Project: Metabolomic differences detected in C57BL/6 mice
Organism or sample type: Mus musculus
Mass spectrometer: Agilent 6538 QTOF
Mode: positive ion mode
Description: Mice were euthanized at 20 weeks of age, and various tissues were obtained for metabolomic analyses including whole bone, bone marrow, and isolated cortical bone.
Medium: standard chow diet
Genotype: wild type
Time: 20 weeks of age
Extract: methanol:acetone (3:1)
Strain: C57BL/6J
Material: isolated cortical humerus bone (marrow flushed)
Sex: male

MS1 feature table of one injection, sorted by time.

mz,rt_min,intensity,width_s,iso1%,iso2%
230.884,18.39,4.8e3,154,-,-
111.943,18.39,1.8e3,11,-,-
217.097,18.42,3.9e3,11,-,-
138.097,18.42,2.4e3,84,-,-
108.077,18.44,1.7e3,31,-,-
210.901,18.44,1.1e3,16,-,-
240.953,18.46,2.7e3,57,-,-
213.881,18.46,1.0e3,15,-,-
107.947,18.48,8.5e3,166,-,-
130.922,18.48,3.1e3,23,-,-
425.210,18.48,1.6e3,22,-,-
369.345,18.48,1.3e3,20,-,-
270.912,18.51,1.7e3,68,-,-
276.886,18.51,1.1e3,10,-,-
109.099,18.53,1.2e3,18,-,-
192.937,18.55,5.7e3,146,-,-
285.276,18.55,2.1e3,31,-,-
260.886,18.55,1.0e3,11,-,-
178.903,18.57,1.7e3,31,-,-
133.008,18.57,1.3e3,14,-,-
153.000,18.57,1.3e3,11,-,-
226.948,18.60,2.3e3,53,-,-
208.906,18.60,1.9e3,15,-,-
231.905,18.60,1.5e3,34,-,-
190.927,18.60,1.1e3,16,-,-
162.912,18.62,1.2e3,11,-,-
198.909,18.62,1.1e3,16,-,-
204.884,18.64,1.5e3,23,-,-
137.102,18.66,1.4e3,65,-,-
218.915,18.66,1.1e3,33,-,-
99.998,18.69,2.0e3,40,-,-
193.991,18.69,1.8e3,15,-,-
134.988,18.71,2.1e3,15,-,-
220.932,18.71,1.6e3,11,-,-
342.231,18.71,1.2e3,83,-,-
111.943,18.73,2.2e3,20,-,-
381.291,18.73,1.9e3,89,-,-
173.076,18.73,1.1e3,14,-,-
231.900,18.73,1.0e3,12,-,-
260.886,18.73,1.0e3,19,-,-
166.936,18.76,3.7e3,176,-,-
297.164,18.76,1.2e3,7,-,-
224.904,18.76,1.1e3,42,-,-
224.909,18.78,1.4e3,12,-,-
204.889,18.78,1.2e3,18,-,-
205.905,18.78,1.2e3,8,-,-
143.991,18.78,1.1e3,8,-,-
149.901,18.80,1.5e3,41,-,-
195.909,18.82,3.1e3,42,-,-
201.883,18.82,2.0e3,52,-,-
123.962,18.85,7.8e3,178,-,-
293.202,18.85,1.1e3,34,-,-
297.158,18.85,1.1e3,8,-,-
269.129,18.85,1.0e3,12,-,-
158.972,18.87,3.1e3,18,-,-
164.992,18.87,2.7e3,173,-,-
152.901,18.87,1.8e3,54,-,-
159.965,18.87,1.4e3,22,-,-
414.259,18.87,1.0e3,19,-,-
110.941,18.89,5.6e3,136,-,-
250.174,18.89,1.3e3,41,-,-
236.841,18.89,1.0e3,10,-,-
191.938,18.91,2.3e3,69,-,-
143.995,18.91,1.2e3,12,-,-
127.071,18.91,1.2e3,11,-,-
137.962,18.94,2.8e3,117,-,-
246.857,18.94,2.8e3,89,-,-
204.884,18.94,1.5e3,52,-,-
217.097,18.96,3.8e3,33,19,-
183.976,18.96,1.1e3,16,-,-
152.055,18.98,1.1e3,11,-,-
168.933,19.01,3.2e3,27,-,-
172.856,19.01,2.2e3,83,-,-
133.008,19.01,1.2e3,8,-,-
105.008,19.03,1.4e3,38,-,-
161.981,19.03,1.4e3,10,-,-
120.964,19.05,7.8e3,101,-,-
142.974,19.05,3.3e3,60,-,-
267.113,19.05,1.5e3,11,-,-
139.959,19.05,1.1e3,35,-,-
214.915,19.07,3.4e3,16,-,-
134.891,19.07,1.6e3,8,-,-
231.249,19.07,1.3e3,104,-,-
108.077,19.07,1.1e3,16,-,-
209.978,19.10,1.4e3,29,-,-
108.957,19.12,3.9e3,237,-,-
132.899,19.12,3.6e3,200,-,-
178.024,19.12,1.9e3,19,-,-
198.909,19.12,1.7e3,30,-,-
196.962,19.12,1.0e3,23,-,-
181.981,19.14,6.7e3,256,-,-
133.924,19.14,3.4e3,65,-,-
168.951,19.14,2.7e3,27,-,-
178.903,19.14,1.1e3,14,-,-
128.948,19.16,3.9e3,101,-,-
301.134,19.16,1.7e3,49,-,-
441.287,19.16,1.6e3,16,-,-
219.095,19.16,1.2e3,11,-,-
276.909,19.16,1.1e3,8,-,-
111.940,19.19,3.0e3,57,-,-
125.984,19.19,2.1e3,106,-,-
126.965,19.19,2.1e3,18,-,-
121.968,19.19,1.5e3,23,-,-
320.893,19.19,1.1e3,79,61,-
126.961,19.23,2.3e3,10,-,-
204.889,19.23,1.1e3,8,-,-
114.088,19.23,1.1e3,53,-,-
138.994,19.26,3.2e3,266,-,-
168.933,19.26,2.9e3,14,-,-
99.998,19.26,1.8e3,5,-,-
175.915,19.26,1.8e3,65,-,-
149.901,19.26,1.5e3,19,-,-
161.977,19.28,2.3e3,104,-,-
1259.929,19.28,1.9e3,48,-,-
290.938,19.28,1.1e3,25,-,-
414.266,19.28,1.1e3,41,-,-
220.932,19.30,2.4e3,23,-,-
193.991,19.30,1.9e3,8,-,-
260.880,19.30,1.1e3,26,-,-
110.067,19.32,1.7e3,10,-,-
108.077,19.32,1.2e3,20,-,-
208.906,19.35,2.1e3,74,-,-
162.903,19.35,1.1e3,10,-,-
149.042,19.39,2.0e3,48,-,-
120.968,19.41,7.1e3,14,-,-
158.972,19.41,3.7e3,18,-,-
214.910,19.41,3.6e3,12,-,-
134.988,19.41,1.7e3,11,-,-
209.978,19.41,1.4e3,26,-,-
102.937,19.44,4.3e3,169,-,-
191.938,19.46,2.0e3,57,-,-
217.097,19.48,4.0e3,12,-,-
142.970,19.48,2.5e3,33,-,-
150.912,19.53,2.3e3,18,-,-
152.901,19.53,1.7e3,42,-,-
193.991,19.53,1.5e3,10,-,-
137.958,19.55,3.3e3,16,-,-
133.008,19.55,1.8e3,10,-,-
1559.908,19.55,1.4e3,132,-,-
173.076,19.55,1.4e3,33,-,-
105.008,19.55,1.3e3,12,-,-
441.287,19.55,1.2e3,11,-,-
425.210,19.57,1.7e3,93,-,-
224.909,19.57,1.1e3,14,-,-
205.905,19.57,1.0e3,41,-,-
142.974,19.60,2.6e3,25,-,-
285.276,19.60,1.8e3,15,-,-
220.932,19.60,1.7e3,10,-,-
297.164,19.60,1.3e3,15,-,-
294.890,19.62,1.1e3,8,-,-
116.973,19.64,4.5e3,123,-,-
285.271,19.64,2.3e3,102,-,-
226.948,19.66,1.8e3,30,-,-
136.996,19.69,6.0e3,45,-,-
190.927,19.69,1.6e3,26,-,-
128.069,19.69,1.2e3,29,-,-
217.103,19.71,4.1e3,16,-,-
168.933,19.71,1.9e3,18,-,-
178.024,19.71,1.8e3,23,-,-
136.927,19.73,4.6e3,14,-,-
1543.934,19.73,1.3e3,109,-,-
198.909,19.73,1.2e3,45,-,-
117.931,19.75,4.0e3,154,-,-
112.046,19.75,1.1e3,7,-,-
114.955,19.78,4.7e3,99,-,-
214.915,19.78,3.3e3,23,-,-
258.247,19.78,1.2e3,14,-,-
134.940,19.80,2.1e3,57,-,-
152.055,19.85,1.4e3,20,-,-
110.067,19.85,1.3e3,25,-,-
193.923,19.87,1.9e3,15,-,-
138.097,19.87,1.8e3,8,-,-
220.932,19.87,1.6e3,11,-,-
214.910,19.89,3.2e3,16,-,-
215.083,19.89,1.4e3,33,-,-
105.068,19.89,1.2e3,14,-,-
176.926,19.91,6.0e3,161,-,-
136.057,19.91,3.6e3,131,-,-
133.008,19.91,1.4e3,18,-,-
209.978,19.91,1.1e3,34,-,-
121.968,19.94,1.7e3,67,-,-
297.164,19.94,1.3e3,34,-,-
414.266,19.94,1.0e3,30,-,-
114.951,19.98,3.7e3,16,-,-
137.962,19.98,2.5e3,91,-,-
294.896,19.98,1.6e3,74,-,-
99.998,19.98,1.5e3,19,-,-
126.124,20.00,1.5e3,63,-,-
120.964,20.03,7.1e3,67,-,-
240.953,20.03,1.8e3,14,-,-
148.906,20.03,1.4e3,23,-,-
150.912,20.05,1.9e3,19,-,-
105.008,20.05,1.2e3,15,-,-
128.069,20.05,1.1e3,60,-,-
111.940,20.10,2.0e3,15,-,-
224.909,20.12,1.3e3,38,-,-
245.095,20.14,1.1e3,19,-,-
285.271,20.16,2.3e3,18,-,-
149.042,20.16,2.0e3,105,-,-
259.125,20.16,1.1e3,19,-,-
285.276,20.19,2.0e3,18,-,-
161.981,20.19,1.7e3,18,-,-
250.174,20.19,1.3e3,22,-,-
242.916,20.21,1.1e3,12,-,-
127.071,20.23,1.1e3,15,-,-
173.076,20.23,1.0e3,35,-,-
214.915,20.25,3.3e3,68,-,-
167.913,20.25,1.4e3,25,-,-
1221.975,20.28,2.2e3,324,-,-
138.101,20.30,2.3e3,10,-,-
137.102,20.30,1.2e3,44,-,-
150.123,20.32,1.2e3,60,-,-
151.918,20.32,1.2e3,67,-,-
178.024,20.34,1.9e3,29,-,-
136.927,20.37,5.8e3,74,-,-
226.948,20.37,2.5e3,37,-,-
145.925,20.37,1.8e3,25,-,-
152.901,20.37,1.2e3,10,-,-
297.158,20.39,1.5e3,10,-,-
231.905,20.39,1.0e3,5,-,-
142.970,20.41,2.0e3,8,-,-
142.974,20.44,2.9e3,30,-,-
215.083,20.44,1.6e3,19,-,-
267.113,20.44,1.4e3,15,-,-
297.164,20.44,1.3e3,18,-,-
220.932,20.46,1.9e3,23,-,-
158.972,20.48,3.0e3,64,-,-
111.940,20.48,2.0e3,16,-,-
178.903,20.48,1.5e3,53,-,-
150.929,20.50,1.5e3,8,-,-
120.078,20.53,1.4e3,16,-,-
153.000,20.55,1.9e3,15,-,-
110.056,20.55,1.5e3,53,-,-
190.927,20.55,1.4e3,19,-,-
198.909,20.55,1.4e3,11,-,-
150.912,20.57,1.9e3,11,-,-
277.210,20.57,1.4e3,48,-,-
116.928,20.59,4.8e3,61,-,-
168.951,20.59,2.7e3,80,-,-
125.984,20.59,1.6e3,25,-,-
112.046,20.59,1.3e3,30,-,-
143.995,20.59,1.1e3,23,-,-
217.097,20.64,4.3e3,30,-,-
193.991,20.66,2.0e3,10,-,-
111.943,20.66,1.6e3,38,-,-
233.109,20.66,1.2e3,14,-,-
1244.962,20.66,1.1e3,64,-,-
1521.951,20.69,1.4e3,264,51,-
217.103,20.71,3.5e3,22,-,-
215.083,20.73,1.5e3,7,-,-
231.905,20.73,1.2e3,19,-,-
143.991,20.73,1.2e3,15,-,-
441.287,20.73,1.1e3,11,-,-
111.940,20.75,2.1e3,22,-,-
105.068,20.75,1.3e3,33,-,-
133.008,20.78,1.3e3,8,-,-
267.113,20.78,1.1e3,11,-,-
413.261,20.80,3.3e3,144,-,-
293.202,20.82,1.3e3,37,-,-
347.125,20.82,1.1e3,45,-,-
342.231,20.84,1.3e3,22,-,-
134.940,20.87,2.4e3,22,-,-
231.249,20.87,1.3e3,12,-,-
139.959,20.89,1.1e3,35,-,-
420.839,20.89,1.0e3,12,-,-
102.053,20.91,2.1e3,69,-,-
114.088,20.91,1.5e3,27,-,-
150.929,20.91,1.4e3,16,-,-
205.905,20.91,1.4e3,14,-,-
148.906,20.91,1.1e3,14,-,-
195.909,20.94,3.8e3,131,-,-
153.000,20.94,1.6e3,16,-,-
178.024,20.94,1.5e3,23,-,-
133.008,20.94,1.2e3,29,-,-
126.124,20.96,1.1e3,23,-,-
158.972,20.98,3.2e3,15,-,-
130.922,21.00,3.9e3,143,-,-
353.263,21.00,3.0e3,191,-,-
172.856,21.00,1.3e3,45,-,-
231.905,21.00,1.1e3,27,-,-
142.974,21.03,3.3e3,35,-,-
285.276,21.03,2.8e3,15,-,-
204.884,21.05,1.7e3,65,-,-
143.991,21.05,1.6e3,8,-,-
156.957,21.05,1.3e3,16,-,-
114.955,21.07,3.3e3,11,-,-
214.910,21.07,3.0e3,23,-,-
1243.957,21.07,2.5e3,262,-,-
137.958,21.07,2.3e3,20,-,-
149.901,21.07,2.2e3,35,-,-
258.247,21.07,1.6e3,25,-,-
121.968,21.07,1.4e3,14,-,-
172.089,21.07,1.1e3,11,-,-
269.129,21.09,1.3e3,89,-,-
297.164,21.12,1.6e3,44,-,-
109.099,21.12,1.5e3,49,-,-
266.954,21.12,1.2e3,46,-,-
105.008,21.14,1.2e3,16,-,-
120.968,21.16,3.8e3,8,-,-
116.928,21.21,3.3e3,14,-,-
137.102,21.23,1.6e3,15,-,-
247.124,21.23,1.2e3,10,-,-
226.173,21.23,1.2e3,7,-,-
279.223,21.23,1.0e3,33,-,-
217.103,21.25,4.9e3,27,-,-
146.077,21.25,1.6e3,18,-,-
257.242,21.28,4.7e3,46,-,-
381.291,21.28,1.7e3,60,-,-
125.984,21.28,1.2e3,25,-,-
301.134,21.30,2.1e3,101,-,-
267.113,21.30,1.4e3,34,-,-
323.221,21.30,1.1e3,22,-,-
305.148,21.32,1.5e3,23,-,-
128.069,21.32,1.4e3,20,-,-
120.078,21.32,1.1e3,15,-,-
285.271,21.34,3.5e3,30,-,-
425.210,21.34,1.8e3,42,-,-
126.961,21.34,1.3e3,12,-,-
307.254,21.34,1.1e3,8,-,-
441.294,21.37,1.1e3,46,-,-
285.276,21.39,2.8e3,18,-,-
143.995,21.39,1.3e3,29,-,-
265.881,21.39,1.2e3,25,-,-
288.918,21.41,1.2e3,37,-,-
162.123,21.41,1.1e3,19,-,-
231.900,21.46,1.3e3,20,-,-
248.893,21.50,1.8e3,19,-,-
262.129,21.50,1.2e3,34,-,-
158.074,21.50,1.1e3,10,-,-
141.953,21.55,1.1e3,12,-,-
105.068,21.55,1.1e3,34,-,-
142.974,21.57,2.7e3,22,-,-
160.982,21.62,1.9e3,10,-,-
137.958,21.62,1.2e3,18,-,-
297.164,21.66,1.4e3,35,-,-
200.945,21.66,1.2e3,20,-,-
126.957,21.68,2.3e3,14,-,-
110.056,21.68,1.3e3,8,-,-
161.101,21.71,1.5e3,7,-,-
137.962,21.71,1.3e3,10,-,-
215.083,21.71,1.2e3,34,-,-
262.918,21.71,1.1e3,44,-,-
100.953,21.73,7.8e3,31,-,-
132.063,21.73,1.2e3,8,-,-
356.873,21.73,1.0e3,19,-,-
124.963,21.75,4.4e3,33,-,-
111.940,21.75,2.2e3,37,-,-
285.276,21.75,1.3e3,8,-,-
104.954,21.75,1.1e3,7,-,-
126.961,21.82,2.0e3,10,-,-
102.951,21.82,1.6e3,35,-,-
173.076,21.89,1.4e3,45,-,-
223.878,21.96,1.8e3,26,-,-
161.101,21.96,1.6e3,10,-,-
419.855,21.98,1.2e3,16,-,-
334.879,22.00,1.5e3,25,-,-
114.088,22.00,1.3e3,56,-,-
621.746,22.00,1.2e3,26,-,-
164.925,22.02,6.4e3,35,-,-
590.801,22.02,3.4e3,8,-,-
422.846,22.02,1.5e3,22,-,-
412.795,22.02,1.2e3,12,-,-
142.945,22.02,1.1e3,20,-,-
362.890,22.05,4.8e3,20,-,-
447.872,22.05,3.5e3,15,-,-
308.853,22.05,3.2e3,22,-,-
590.809,22.05,3.1e3,11,-,-
439.812,22.05,2.4e3,19,-,-
478.807,22.05,2.3e3,18,-,-
200.950,22.05,1.9e3,22,-,-
648.760,22.05,1.9e3,16,-,-
132.063,22.05,1.8e3,25,-,-
845.734,22.05,1.4e3,7,-,-
677.778,22.05,1.4e3,12,-,-
480.803,22.05,1.2e3,10,-,-
706.718,22.05,1.2e3,14,-,-
706.580,22.05,1.2e3,19,-,-
536.769,22.05,1.2e3,19,-,-
524.791,22.05,1.1e3,16,-,-
623.742,22.05,1.1e3,10,-,-
592.806,22.05,1.0e3,12,-,-
335.872,22.07,6.1e3,19,-,-
505.829,22.07,4.5e3,15,-,-
532.844,22.07,2.0e3,20,-,-
565.779,22.07,1.9e3,16,-,-
733.737,22.07,1.9e3,20,-,-
617.824,22.07,1.8e3,14,-,-
507.825,22.07,1.8e3,12,-,-
354.840,22.07,1.7e3,14,-,-
702.804,22.07,1.3e3,14,-,-
903.692,22.07,1.3e3,14,-,-
395.830,22.07,1.3e3,25,-,-
538.769,22.07,1.2e3,15,-,-
283.833,22.07,1.2e3,19,-,-
123.939,22.07,1.0e3,19,-,-
277.917,22.09,6.3e3,19,-,-
250.900,22.09,5.3e3,18,-,-
420.853,22.09,3.7e3,20,-,-
563.787,22.09,2.1e3,16,-,-
650.763,22.09,1.8e3,7,-,-
